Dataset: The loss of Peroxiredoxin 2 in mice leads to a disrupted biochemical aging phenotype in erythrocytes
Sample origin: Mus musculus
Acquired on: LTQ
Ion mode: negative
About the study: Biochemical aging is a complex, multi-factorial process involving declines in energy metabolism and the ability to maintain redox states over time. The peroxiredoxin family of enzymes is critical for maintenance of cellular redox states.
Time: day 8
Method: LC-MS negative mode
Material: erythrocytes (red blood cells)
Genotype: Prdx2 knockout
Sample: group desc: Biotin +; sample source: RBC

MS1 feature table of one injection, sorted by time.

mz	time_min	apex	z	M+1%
336.8	4.32	1.0e3	-	-
394.4	4.32	1.0e3	-	-
553.3	4.32	9.6e2	-	-
300.5	4.33	1.5e3	-	-
370.2	4.33	1.4e3	-	-
506.8	4.33	1.2e3	-	-
583.4	4.33	1.1e3	-	-
443.7	4.33	1.1e3	-	-
404.5	4.33	1.0e3	-	-
416.1	4.34	5.5e3	-	-
396.0	4.34	1.8e3	-	-
364.3	4.34	1.7e3	-	-
453.5	4.34	1.1e3	-	-
593.9	4.34	1.0e3	1	59
402.8	4.34	9.8e2	-	-
261.2	4.35	3.1e3	-	-
328.8	4.35	1.8e3	-	-
358.5	4.35	1.3e3	-	-
329.7	4.35	1.2e3	-	-
518.5	4.35	1.2e3	-	-
315.1	4.35	1.2e3	-	-
266.3	4.35	9.9e2	-	-
302.4	4.35	9.5e2	-	-
561.7	4.35	9.4e2	-	-
466.8	4.35	9.1e2	-	-
350.7	4.35	1.8e3	-	-
446.2	4.35	1.5e3	-	-
291.1	4.35	1.5e3	-	-
308.5	4.35	1.3e3	-	-
433.7	4.35	1.2e3	-	-
342.6	4.35	1.1e3	-	-
619.0	4.36	1.7e3	-	-
620.4	4.36	1.0e3	-	-
497.4	4.36	9.0e2	-	-
418.8	4.37	1.8e3	-	-
671.1	4.37	1.2e3	1	49
310.3	4.37	1.2e3	-	-
460.1	4.37	9.8e2	-	-
248.1	4.38	2.3e3	-	-
258.9	4.38	1.5e3	-	-
339.3	4.38	1.4e3	-	-
500.4	4.38	1.3e3	-	-
315.6	4.38	1.1e3	-	-
471.5	4.38	9.5e2	-	-
397.6	4.38	9.1e2	-	-
534.3	4.39	2.0e3	-	-
398.4	4.39	1.5e3	-	-
601.7	4.39	1.4e3	1	38
437.0	4.39	1.2e3	-	-
444.6	4.39	1.2e3	-	-
454.6	4.39	1.1e3	-	-
435.7	4.39	1.0e3	-	-
228.3	4.39	4.7e3	-	-
417.7	4.39	2.7e3	-	-
399.3	4.39	2.4e3	-	-
327.3	4.39	2.3e3	-	-
363.2	4.39	1.3e3	-	-
224.1	4.39	1.1e3	-	-
474.6	4.39	1.1e3	-	-
555.7	4.39	1.0e3	-	-
381.3	4.39	9.6e2	-	-
259.2	4.40	1.8e3	-	-
412.9	4.40	1.2e3	-	-
641.0	4.40	9.7e2	-	-
374.7	4.41	4.6e3	-	-
438.4	4.41	1.3e3	-	-
503.4	4.41	1.1e3	-	-
403.4	4.41	9.6e2	-	-
594.6	4.41	9.4e2	-	-
313.3	4.42	3.5e3	-	-
400.5	4.42	2.0e3	-	-
501.8	4.42	1.8e3	-	-
387.3	4.42	1.5e3	-	-
441.4	4.42	1.4e3	-	-
456.7	4.42	1.4e3	-	-
308.9	4.42	1.4e3	-	-
376.1	4.42	1.4e3	-	-
586.6	4.42	1.2e3	-	-
490.3	4.42	1.2e3	-	-
263.2	4.42	1.1e3	-	-
438.8	4.42	1.1e3	-	-
481.3	4.42	1.1e3	-	-
325.5	4.42	1.0e3	-	-
464.0	4.42	9.5e2	-	-
455.3	4.42	9.1e2	-	-
432.6	4.42	1.6e3	-	-
462.5	4.42	1.5e3	-	-
328.4	4.42	1.5e3	-	-
353.2	4.42	1.4e3	-	-
265.5	4.42	1.1e3	-	-
563.8	4.42	9.2e2	-	-
206.2	4.43	5.3e3	-	-
393.8	4.43	1.3e3	-	-
308.6	4.43	1.2e3	-	-
343.0	4.43	1.1e3	-	-
478.0	4.43	1.1e3	-	-
366.2	4.43	9.1e2	-	-
312.8	4.44	3.6e3	-	-
250.2	4.44	2.8e3	-	-
286.7	4.44	2.4e3	-	-
420.4	4.44	1.0e3	-	-
567.8	4.44	9.9e2	-	-
529.1	4.44	9.1e2	1	48
348.8	4.45	1.1e3	-	-
326.2	4.45	1.1e3	-	-
305.2	4.45	1.0e3	-	-
382.6	4.45	9.3e2	1	33
257.2	4.45	5.0e3	1	26
362.0	4.45	1.4e3	-	-
370.9	4.45	1.2e3	-	-
428.8	4.45	1.1e3	-	-
361.4	4.45	1.0e3	-	-
441.8	4.45	9.5e2	-	-
262.3	4.46	1.7e3	-	-
309.3	4.46	1.5e3	-	-
407.2	4.46	1.4e3	-	-
347.1	4.46	1.4e3	-	-
365.4	4.46	1.3e3	-	-
388.4	4.46	1.1e3	-	-
218.2	4.46	1.1e3	-	-
453.9	4.46	9.8e2	-	-
533.7	4.46	9.5e2	-	-
239.1	4.47	4.5e3	-	-
370.5	4.47	1.7e3	-	-
340.9	4.47	1.5e3	-	-
246.1	4.47	1.2e3	-	-
466.3	4.47	1.0e3	-	-
365.0	4.47	9.1e2	-	-
333.9	4.48	4.0e3	-	-
472.1	4.48	2.9e3	-	-
484.6	4.48	1.9e3	-	-
325.3	4.48	1.6e3	-	-
240.2	4.48	1.5e3	-	-
378.5	4.48	1.3e3	-	-
522.9	4.48	1.2e3	-	-
434.2	4.48	1.0e3	-	-
406.1	4.48	1.0e3	-	-
531.5	4.48	9.6e2	-	-
426.4	4.48	9.5e2	-	-
562.7	4.48	9.5e2	-	-
284.2	4.48	5.0e3	-	-
286.2	4.48	2.4e3	-	-
502.4	4.48	2.0e3	-	-
384.8	4.48	1.2e3	-	-
479.8	4.48	1.1e3	-	-
474.6	4.48	1.0e3	-	-
501.3	4.48	9.3e2	-	-
344.4	4.49	1.6e3	-	-
249.1	4.49	1.5e3	-	-
528.2	4.49	1.2e3	-	-
433.1	4.49	1.2e3	-	-
409.9	4.49	1.1e3	-	-
414.7	4.49	1.1e3	-	-
460.8	4.49	1.0e3	-	-
266.7	4.50	1.7e3	-	-
482.6	4.50	1.5e3	-	-
363.8	4.50	1.2e3	-	-
685.8	4.50	9.9e2	-	-
417.3	4.51	2.1e3	-	-
358.9	4.51	1.4e3	-	-
478.5	4.51	1.1e3	-	-
356.6	4.51	4.6e3	1	20
405.5	4.51	1.2e3	-	-
323.4	4.51	9.7e2	-	-
412.6	4.51	9.0e2	-	-
325.7	4.52	2.0e3	-	-
586.2	4.52	1.7e3	-	-
342.8	4.52	1.5e3	-	-
432.6	4.52	1.4e3	-	-
322.5	4.52	1.4e3	-	-
415.4	4.52	1.4e3	-	-
500.4	4.52	1.2e3	-	-
479.1	4.52	1.0e3	-	-
431.7	4.52	9.9e2	-	-
395.9	4.53	1.8e3	-	-
409.5	4.53	1.4e3	-	-
371.3	4.53	1.4e3	-	-
513.5	4.53	1.1e3	-	-
342.3	4.53	1.1e3	-	-
353.2	4.53	1.0e3	-	-
455.8	4.53	1.0e3	-	-
584.7	4.53	9.9e2	-	-
498.1	4.53	9.7e2	-	-
606.9	4.53	9.3e2	-	-
457.1	4.54	6.9e3	1	33
372.6	4.54	1.9e3	-	-
376.7	4.54	1.6e3	-	-
303.3	4.54	1.5e3	-	-
550.4	4.54	1.2e3	1	35
512.4	4.54	1.1e3	-	-
493.7	4.54	9.6e2	-	-
463.7	4.54	9.3e2	-	-
268.2	4.55	1.8e3	-	-
264.7	4.55	1.7e3	-	-
343.2	4.55	1.6e3	-	-
350.7	4.55	1.3e3	-	-
321.4	4.55	1.2e3	-	-
481.8	4.55	1.2e3	-	-
410.6	4.55	1.2e3	-	-
438.8	4.55	1.1e3	-	-
